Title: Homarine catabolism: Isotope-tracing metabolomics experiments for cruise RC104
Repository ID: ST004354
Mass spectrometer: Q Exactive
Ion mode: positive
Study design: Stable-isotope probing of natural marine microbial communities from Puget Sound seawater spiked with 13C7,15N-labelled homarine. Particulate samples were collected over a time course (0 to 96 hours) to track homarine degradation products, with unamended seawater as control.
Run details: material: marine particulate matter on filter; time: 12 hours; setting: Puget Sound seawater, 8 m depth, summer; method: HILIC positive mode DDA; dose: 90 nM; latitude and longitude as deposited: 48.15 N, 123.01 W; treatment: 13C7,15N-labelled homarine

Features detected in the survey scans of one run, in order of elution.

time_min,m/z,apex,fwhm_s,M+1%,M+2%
11.84,173.0921,4.1e4,17,-,-
11.84,226.0499,3.9e4,17,-,-
11.84,210.0724,3.3e4,14,-,-
11.84,261.9461,2.9e4,40,-,-
11.84,209.0385,2.8e4,17,-,-
11.84,123.0073,1.8e4,51,-,-
11.84,245.9275,1.5e4,38,-,-
11.84,267.0764,1.5e4,17,-,-
11.84,225.0158,1.5e4,20,-,-
11.84,221.0234,1.5e4,44,-,-
11.84,156.0655,1.4e4,18,-,-
11.84,150.0865,1.3e4,17,-,-
11.84,161.9989,1.2e4,34,-,-
11.84,139.0075,1.2e4,44,-,-
11.84,219.9894,1.2e4,31,-,-
11.84,83.0562,1.2e4,48,-,-
11.84,285.2002,8.6e3,88,-,-
11.84,151.0835,8.5e3,23,-,-
11.84,170.0576,8.2e3,23,-,-
11.84,202.9181,7.8e3,37,-,-
11.84,134.0634,7.5e3,14,-,-
11.84,72.0776,7.5e3,41,-,-
11.84,98.0605,7.3e3,33,-,-
11.84,97.9856,6.8e3,43,-,-
11.86,120.9725,6.0e4,47,-,-
11.86,136.0637,4.3e4,18,-,-
11.86,186.9441,3.7e4,43,-,-
11.86,231.9830,3.5e4,43,-,-
11.86,191.0403,2.1e4,18,-,-
11.86,151.0899,1.5e4,17,-,-
11.86,88.0584,1.3e4,18,-,-
11.86,167.0679,1.2e4,136,-,-
11.86,361.9192,9.3e3,37,-,-
11.86,283.0063,9.2e3,13,-,-
11.86,101.0256,8.4e3,13,-,-
11.86,135.0604,7.6e3,14,-,-
11.86,375.1162,7.6e3,11,-,-
11.86,290.9875,7.5e3,13,-,-
11.86,136.9462,7.4e3,9,-,-
11.86,327.9437,7.1e3,41,-,-
11.88,152.0932,5.6e4,18,-,-
11.88,131.0470,3.1e4,17,-,-
11.88,183.0287,1.9e4,52,-,-
11.88,491.2236,1.9e4,16,-,-
11.88,152.0869,1.6e4,14,-,-
11.88,161.0921,9.3e3,20,-,-
11.88,288.1315,8.7e3,16,-,-
11.88,149.0135,7.8e3,17,-,-
11.88,89.0603,7.1e3,60,-,-
11.91,181.0308,6.5e4,10,-,-
11.91,82.0144,4.7e4,199,-,-
11.91,154.9478,2.8e4,46,-,-
11.91,144.9275,2.1e4,40,-,-
11.91,346.9499,8.3e3,23,-,-
11.91,182.0775,6.9e3,14,-,-
11.93,202.9216,4.9e4,44,-,-
11.93,78.9563,1.2e4,58,-,-
11.93,223.9867,9.1e3,44,-,-
11.93,267.9764,8.2e3,37,-,-
11.93,305.9358,7.5e3,37,-,-
11.93,117.1025,6.6e3,13,-,-
11.95,348.0703,3.1e4,28,-,-
11.95,362.9273,1.7e4,40,-,-
11.95,102.5359,1.3e4,51,-,-
11.95,255.9416,7.5e3,31,-,-
11.98,211.9520,1.9e4,41,-,-
11.98,204.9010,1.7e4,38,-,-
11.98,239.0214,9.7e3,20,-,-
11.98,321.9009,8.8e3,36,-,-
11.98,244.9345,8.7e3,34,-,-
11.98,223.0502,8.0e3,48,-,-
11.98,226.9365,7.6e3,26,-,-
12.00,239.9642,3.1e4,44,-,-
12.00,220.9196,3.0e4,40,-,-
12.00,236.8971,2.4e4,44,-,-
12.00,266.1234,1.8e4,23,-,-
12.00,134.0813,1.3e4,21,-,-
12.00,122.9700,1.1e4,37,-,-
12.00,188.9234,1.0e4,41,-,-
12.00,233.9805,9.9e3,44,-,-
12.00,139.9879,9.3e3,75,-,-
12.00,179.9968,8.5e3,27,-,-
12.00,337.8784,7.7e3,33,-,-
12.00,212.9384,7.3e3,10,-,-
12.00,165.0509,7.2e3,43,-,-
12.00,194.9404,7.2e3,27,-,-
12.00,97.9979,6.9e3,11,-,-
12.00,175.1230,6.6e3,30,-,-
12.02,344.9554,2.0e4,54,-,-
12.02,313.0003,2.0e4,62,-,-
12.02,263.9104,1.3e4,47,-,-
12.02,153.9578,1.2e4,36,-,-
12.02,196.0568,1.0e4,20,-,-
12.02,268.8933,1.0e4,31,-,-
12.02,325.1128,1.0e4,82,-,-
12.02,215.1457,8.7e3,18,-,-
12.02,137.9804,8.4e3,55,-,-
12.02,236.8936,8.0e3,30,-,-
12.02,175.9523,7.6e3,26,-,-
12.02,175.1078,7.2e3,16,-,-
12.05,319.1135,1.7e4,19,-,-
12.05,212.0343,1.0e4,16,-,-
12.05,253.0607,8.9e3,13,-,-
12.05,153.0506,6.7e3,24,-,-
12.07,88.0399,4.2e4,23,-,-
12.07,218.8955,1.3e4,36,-,-
12.07,303.9287,7.2e3,26,-,-
12.07,240.1423,7.1e3,19,-,-
12.07,195.0227,6.9e3,14,-,-
12.07,72.0854,6.7e3,48,-,-
12.09,328.9778,2.6e4,51,-,-
12.09,170.9254,1.5e4,40,-,-
12.09,139.0284,1.1e4,57,-,-
12.09,405.8830,1.0e4,30,-,-
12.09,214.1097,8.1e3,23,-,-
12.09,269.0105,8.1e3,60,-,-
12.09,450.9069,7.8e3,31,-,-
12.09,172.9585,6.9e3,21,-,-
12.09,224.0706,6.8e3,7,-,-
12.09,74.1012,6.7e3,48,-,-
12.12,247.9605,3.5e4,43,-,-
12.12,154.0050,7.7e3,24,-,-
12.12,109.0764,7.7e3,13,-,-
12.12,277.9237,7.6e3,38,-,-
12.12,177.0247,7.3e3,16,-,-
12.14,179.0737,4.7e4,9,-,-
12.14,87.0446,4.5e4,17,-,-
12.14,76.0763,4.2e4,7,-,-
12.14,159.0764,4.2e4,6,-,-
12.14,143.0815,3.1e4,9,-,-
12.14,136.0619,2.9e4,36,-,-
12.14,73.0767,2.8e4,156,-,-
12.14,168.0438,2.7e4,27,-,-
12.14,80.9485,1.5e4,11,-,-
12.14,190.0710,1.2e4,20,-,-
12.14,99.0921,1.2e4,19,-,-
12.14,184.0031,8.6e3,60,-,-
12.14,243.2068,8.4e3,44,-,-
12.14,302.8688,8.0e3,34,-,-
12.14,145.9855,7.6e3,53,-,-
12.14,158.9811,6.9e3,11,-,-
12.17,136.9499,2.8e4,49,-,-
12.17,303.9029,1.8e4,43,-,-
12.17,260.9121,1.7e4,34,-,-
12.17,235.1288,8.7e3,20,-,-
12.17,305.9403,8.3e3,27,-,-
12.17,230.2478,6.8e3,20,-,-
12.19,203.9557,5.3e4,44,-,-
12.19,199.0061,3.2e4,64,-,-
12.19,237.0009,2.3e4,34,-,-
12.19,253.9648,1.9e4,36,-,-
12.19,237.9874,9.9e3,43,-,-
12.19,345.9158,8.4e3,23,-,-
12.19,543.1229,6.7e3,15,-,-
12.22,105.0744,2.3e4,29,-,-
12.22,206.9340,1.5e4,38,-,-
12.22,406.9172,1.3e4,43,-,-
12.22,314.9978,9.0e3,40,-,-
12.22,166.0863,8.2e3,17,-,-
12.22,83.0152,7.3e3,74,-,-
12.22,210.0584,7.0e3,31,-,-
12.24,283.9540,1.1e4,47,-,-
12.24,193.1337,8.1e3,7,-,-
12.26,252.9957,1.1e4,10,-,-
12.26,254.0297,1.1e4,10,-,-
12.26,375.1161,7.4e3,24,-,-
12.26,96.0449,6.9e3,31,-,-
12.26,195.0045,6.7e3,11,-,-
12.29,180.0618,2.4e4,21,-,-
12.29,196.0395,1.7e4,16,-,-
12.29,295.0367,1.7e4,18,-,-
12.29,279.0591,1.1e4,16,-,-
12.29,317.0186,7.1e3,6,-,-
12.31,214.0063,1.4e4,26,-,-
12.31,292.0628,6.8e3,13,-,-
12.34,132.0656,3.1e4,18,-,-
12.34,131.1180,2.4e4,212,-,-
12.34,274.0686,1.4e4,18,-,-
12.34,260.0270,1.0e4,17,-,-
12.34,245.0618,7.4e3,7,-,-
12.34,289.0084,7.3e3,26,-,-
12.34,73.5324,7.2e3,33,-,-
12.34,373.0041,7.0e3,23,-,-
12.36,175.0714,6.7e4,18,-,-
12.36,133.0613,2.4e4,7,-,-
12.36,134.0633,2.3e4,21,-,-
12.36,174.0761,1.7e4,18,-,-
12.36,339.0739,1.5e4,13,-,-
12.36,198.0382,1.4e4,23,-,-
12.36,352.0301,1.2e4,18,-,-
12.36,155.0427,1.1e4,11,-,-
12.36,322.9839,1.0e4,27,-,-
12.36,217.0602,1.0e4,14,-,-
12.36,131.0340,9.9e3,18,-,-
12.36,103.0870,9.5e3,143,-,-
12.36,377.0244,8.4e3,17,-,-
12.36,401.0632,8.2e3,13,-,-
12.36,230.0441,7.9e3,9,-,-
12.36,347.9291,7.1e3,11,-,-
12.36,87.0559,6.8e3,8,-,-
